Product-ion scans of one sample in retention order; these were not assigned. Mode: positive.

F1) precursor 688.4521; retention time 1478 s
{"mz_values": [184.086, 294.255, 299.222, 302.072, 404.172, 405.488, 430.524, 447.119, 465.344, 498.232, 501.169, 503.441, 505.343, 524.506, 525.488, 543.521, 548.194, 559.641, 595.360, 627.245, 632.357, 641.695, 644.594, 646.465, 652.634, 669.679, 670.633, 671.467],
 "intensity_values": [999, 94, 116, 67, 95, 101, 68, 56, 178, 219, 85, 66, 100, 154, 138, 89, 97, 131, 226, 109, 91, 103, 156, 82, 64, 439, 132, 98]}

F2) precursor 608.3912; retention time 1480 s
{"mz_values": [267.112, 322.363, 326.338, 342.115, 392.443, 467.395, 468.383, 482.321, 510.620, 549.581, 551.370, 552.600, 565.430, 579.164, 590.503],
 "intensity_values": [109, 302, 88, 293, 128, 206, 137, 252, 157, 254, 447, 999, 406, 177, 234]}

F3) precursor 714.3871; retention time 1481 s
{"mz_values": [135.081, 181.026, 184.073, 191.143, 227.046, 245.093, 283.109, 313.120, 339.170, 341.304, 353.188, 369.182, 383.196, 468.209, 557.206, 573.412, 613.268, 669.330],
 "intensity_values": [28, 86, 822, 82, 23, 48, 109, 240, 25, 36, 24, 689, 22, 23, 471, 30, 999, 525]}

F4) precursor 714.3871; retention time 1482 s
{"mz_values": [193.991, 323.088, 342.394, 375.358, 433.447, 441.426, 446.990, 448.020, 451.501, 458.244, 480.319, 524.330, 528.416, 529.434, 533.349, 614.362, 616.797, 617.659, 627.306, 630.557, 635.804, 658.428, 672.727, 683.230, 686.274, 695.666, 696.613, 697.546],
 "intensity_values": [166, 155, 224, 186, 196, 110, 179, 122, 202, 322, 174, 730, 108, 281, 112, 156, 135, 165, 179, 351, 156, 999, 113, 275, 197, 380, 754, 353]}

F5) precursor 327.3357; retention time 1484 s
{"mz_values": [109.018, 141.096, 142.872, 157.057, 161.096, 163.978, 221.069, 245.211, 249.166, 251.109, 253.037, 267.198, 281.230, 285.218, 295.204, 299.247],
 "intensity_values": [80, 36, 69, 146, 89, 157, 23, 64, 109, 474, 56, 251, 999, 165, 189, 82]}

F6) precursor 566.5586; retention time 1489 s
{"mz_values": [191.117, 254.102, 274.024, 283.278, 309.187, 310.233, 327.307, 339.986, 348.212, 369.246, 384.300, 422.387, 425.398, 447.168, 448.466, 467.682, 469.511, 481.392, 496.466, 504.514, 506.464, 508.132, 511.074, 521.664, 530.216, 532.626, 548.412, 549.449],
 "intensity_values": [30, 30, 29, 75, 30, 51, 38, 77, 27, 28, 51, 29, 999, 27, 45, 54, 58, 53, 75, 95, 80, 27, 43, 51, 34, 44, 668, 69]}

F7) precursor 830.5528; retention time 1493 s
{"mz_values": [184.013, 478.346, 496.511, 611.506, 629.630, 644.357, 672.478, 673.596, 689.587, 743.480, 794.588, 812.569, 813.769],
 "intensity_values": [330, 30, 30, 27, 41, 25, 159, 53, 34, 25, 487, 999, 25]}

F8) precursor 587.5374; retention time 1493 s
{"mz_values": [150.090, 239.086, 300.180, 322.234, 341.269, 343.258, 345.253, 353.102, 367.302, 383.220, 392.233, 399.199, 439.255, 447.397, 461.537, 485.540, 489.366, 499.395, 503.037, 527.327, 531.319, 533.499, 543.694, 544.367, 545.308, 558.012, 569.568, 570.402],
 "intensity_values": [96, 46, 48, 49, 94, 64, 51, 58, 51, 71, 441, 97, 93, 439, 50, 48, 999, 164, 73, 103, 686, 47, 95, 259, 363, 53, 587, 318]}

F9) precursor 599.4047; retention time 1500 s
{"mz_values": [96.956, 187.813, 204.170, 219.174, 220.178, 221.181, 293.079, 313.281],
 "intensity_values": [23, 21, 21, 888, 999, 347, 23, 22]}

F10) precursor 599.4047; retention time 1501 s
{"mz_values": [214.273, 218.134, 220.135, 227.262, 264.226, 313.349, 330.279, 332.160, 339.222, 342.223, 353.198, 355.252, 358.143, 383.170, 393.385, 426.514, 458.441, 459.419, 467.436, 536.295, 537.457, 538.700, 539.314, 541.347, 543.374, 556.348, 581.240, 582.008],
 "intensity_values": [111, 145, 349, 176, 155, 378, 262, 270, 144, 241, 227, 112, 202, 115, 185, 191, 187, 433, 246, 120, 136, 110, 152, 156, 346, 938, 999, 556]}

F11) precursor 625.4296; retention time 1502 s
{"mz_values": [167.092, 171.120, 191.086, 207.105, 314.179, 341.171, 357.196, 367.242, 369.167, 383.446, 389.291, 393.342, 394.346, 406.145, 407.257, 437.264, 453.333, 464.418, 495.323, 496.594, 497.319, 527.551, 540.354, 544.304, 568.692, 578.524, 582.192, 607.513],
 "intensity_values": [120, 82, 184, 228, 143, 243, 295, 178, 203, 158, 77, 137, 275, 465, 999, 148, 224, 126, 256, 258, 246, 253, 151, 78, 272, 228, 119, 807]}

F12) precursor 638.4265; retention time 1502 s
{"mz_values": [105.069, 165.031, 184.074, 194.021, 218.117, 244.132, 249.113, 292.298, 298.083, 316.092, 337.024, 341.302, 353.187, 354.112, 354.191, 372.120, 393.085, 394.089, 398.137, 416.253, 470.116, 514.392, 525.176, 526.181, 540.406, 558.416, 581.235, 582.240],
 "intensity_values": [33, 60, 60, 198, 76, 29, 48, 32, 147, 36, 64, 43, 142, 34, 177, 238, 120, 103, 63, 58, 38, 29, 128, 376, 61, 65, 139, 999]}

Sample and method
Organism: Mus musculus
Instrument: LTQ Orbitrap Velos
Treatment: West Nile virus E218A mutant
Time: 2 days
Material: brain cortex
Extract: MPLEx chloroform/methanol, lipid phase
Method: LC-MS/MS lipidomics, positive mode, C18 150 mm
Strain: C57BL/6J
Title: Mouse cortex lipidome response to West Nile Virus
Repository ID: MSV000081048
